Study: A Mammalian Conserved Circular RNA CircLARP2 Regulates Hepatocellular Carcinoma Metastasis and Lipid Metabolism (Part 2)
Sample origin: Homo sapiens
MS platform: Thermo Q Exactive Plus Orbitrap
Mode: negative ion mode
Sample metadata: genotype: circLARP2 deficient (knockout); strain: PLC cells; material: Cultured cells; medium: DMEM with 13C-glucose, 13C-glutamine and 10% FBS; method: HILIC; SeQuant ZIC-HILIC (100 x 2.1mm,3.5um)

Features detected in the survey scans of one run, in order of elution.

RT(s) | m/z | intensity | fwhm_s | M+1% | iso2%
358 | 469.304 | 3.4e5 | 3 | 35 | -
358 | 466.294 | 6.6e5 | 3 | 33 | 20
358 | 562.224 | 3.4e5 | 4 | 37 | -
358 | 534.281 | 1.4e5 | 3 | - | -
358 | 533.296 | 5.2e5 | 4 | 23 | 22
358 | 382.145 | 3.5e5 | 2 | 21 | -
358 | 553.371 | 3.2e5 | 3 | - | -
358 | 666.261 | 3.0e5 | 4 | - | -
358 | 438.299 | 2.5e5 | 3 | - | -
358 | 734.249 | 2.0e5 | 4 | 42 | -
358 | 477.331 | 1.7e5 | 3 | 45 | -
358 | 620.355 | 1.7e5 | 3 | - | -
358 | 338.270 | 1.4e5 | 3 | - | -
359 | 623.365 | 2.1e5 | 3 | - | -
359 | 449.337 | 2.3e5 | 2 | - | -
359 | 447.330 | 1.4e5 | 3 | - | -
359 | 353.142 | 6.7e5 | 3 | 21 | -
359 | 441.309 | 3.9e5 | 3 | 26 | -
359 | 370.296 | 3.0e5 | 4 | 27 | 17
359 | 253.217 | 2.3e5 | 3 | - | -
359 | 605.111 | 1.5e5 | 3 | - | -
359 | 451.343 | 3.3e5 | 3 | 37 | -
359 | 453.349 | 3.0e5 | 2 | - | -
359 | 401.148 | 2.5e5 | 3 | 28 | -
359 | 554.374 | 1.8e5 | 3 | - | -
360 | 388.307 | 2.0e5 | 2 | - | -
360 | 390.314 | 1.5e5 | 2 | - | -
360 | 537.367 | 4.1e5 | 2 | 24 | -
361 | 316.874 | 1.6e5 | 12 | - | -
362 | 297.243 | 4.5e5 | 3 | 24 | -
362 | 439.208 | 6.6e5 | 2 | 26 | -
362 | 403.158 | 5.2e5 | 2 | 28 | -
362 | 451.163 | 3.8e5 | 2 | 16 | 29
362 | 507.195 | 3.6e5 | 2 | 22 | -
362 | 643.170 | 2.3e5 | 2 | - | -
362 | 519.151 | 2.1e5 | 2 | - | -
362 | 432.161 | 2.0e5 | 3 | - | -
362 | 655.126 | 1.9e5 | 2 | - | -
362 | 449.163 | 1.8e5 | 2 | - | -
362 | 575.183 | 2.6e5 | 2 | 40 | -
362 | 587.138 | 1.4e5 | 3 | 35 | 49
363 | 419.153 | 1.5e5 | 2 | - | -
363 | 419.301 | 6.0e5 | 2 | 27 | -
363 | 492.309 | 2.1e5 | 2 | - | -
363 | 900.602 | 1.9e5 | 3 | - | -
363 | 509.346 | 1.5e5 | 2 | - | -
364 | 299.259 | 2.7e5 | 3 | - | -
364 | 467.325 | 2.5e5 | 3 | 29 | -
364 | 464.315 | 1.5e5 | 3 | - | -
364 | 508.340 | 2.6e5 | 2 | - | -
365 | 381.280 | 6.2e5 | 2 | 27 | -
365 | 429.195 | 5.4e5 | 3 | 29 | -
365 | 365.246 | 2.2e5 | 2 | - | -
365 | 735.442 | 2.1e5 | 2 | 54 | -
365 | 367.264 | 7.7e5 | 2 | 31 | -
365 | 724.873 | 3.4e5 | 7 | - | -
365 | 412.192 | 2.8e5 | 2 | - | -
365 | 378.918 | 2.4e5 | 18 | - | -
365 | 375.275 | 2.2e5 | 2 | - | -
365 | 646.858 | 2.1e5 | 9 | - | -
365 | 736.829 | 2.5e5 | 7 | - | -
365 | 397.894 | 1.7e5 | 10 | - | -
365 | 670.837 | 1.4e5 | 8 | - | -
365 | 534.861 | 2.5e5 | 11 | - | -
366 | 568.362 | 8.4e5 | 2 | 30 | 29
366 | 571.372 | 5.0e5 | 2 | 49 | -
366 | 118.927 | 4.0e5 | 35 | - | -
366 | 583.412 | 3.8e5 | 1 | - | -
366 | 581.405 | 2.7e5 | 3 | - | -
366 | 579.399 | 2.5e5 | 3 | - | -
366 | 573.379 | 2.5e5 | 2 | 48 | -
366 | 580.402 | 2.3e5 | 3 | - | -
366 | 585.419 | 2.2e5 | 2 | - | -
366 | 578.395 | 2.2e5 | 2 | - | -
366 | 582.409 | 2.2e5 | 2 | - | -
366 | 576.389 | 1.5e5 | 2 | - | -
367 | 895.585 | 1.5e5 | 2 | - | -
367 | 590.825 | 1.5e5 | 10 | - | -
367 | 310.914 | 1.4e5 | 4 | - | -
367 | 602.849 | 1.9e5 | 8 | - | -
368 | 318.875 | 3.1e5 | 12 | - | -
368 | 230.869 | 1.8e5 | 6 | - | -
368 | 454.850 | 1.6e5 | 11 | - | -
368 | 538.869 | 4.9e5 | 11 | 19 | -
368 | 606.857 | 3.3e5 | 8 | - | -
368 | 462.878 | 2.9e5 | 24 | - | -
368 | 392.865 | 2.7e5 | 11 | - | -
368 | 598.853 | 2.1e5 | 11 | - | -
368 | 453.309 | 1.9e5 | 3 | - | -
368 | 782.832 | 1.5e5 | 8 | - | -
368 | 183.856 | 1.4e5 | 4 | - | -
368 | 258.916 | 5.0e5 | 65 | - | -
368 | 450.299 | 3.4e5 | 4 | 36 | -
368 | 482.837 | 3.4e5 | 12 | - | -
368 | 674.843 | 2.0e5 | 10 | - | -
368 | 792.861 | 2.0e5 | 7 | - | -
368 | 714.845 | 1.5e5 | 8 | - | -
368 | 566.900 | 1.7e5 | 11 | - | -
368 | 220.846 | 1.5e5 | 7 | - | -
368 | 296.890 | 1.5e5 | 4 | - | -
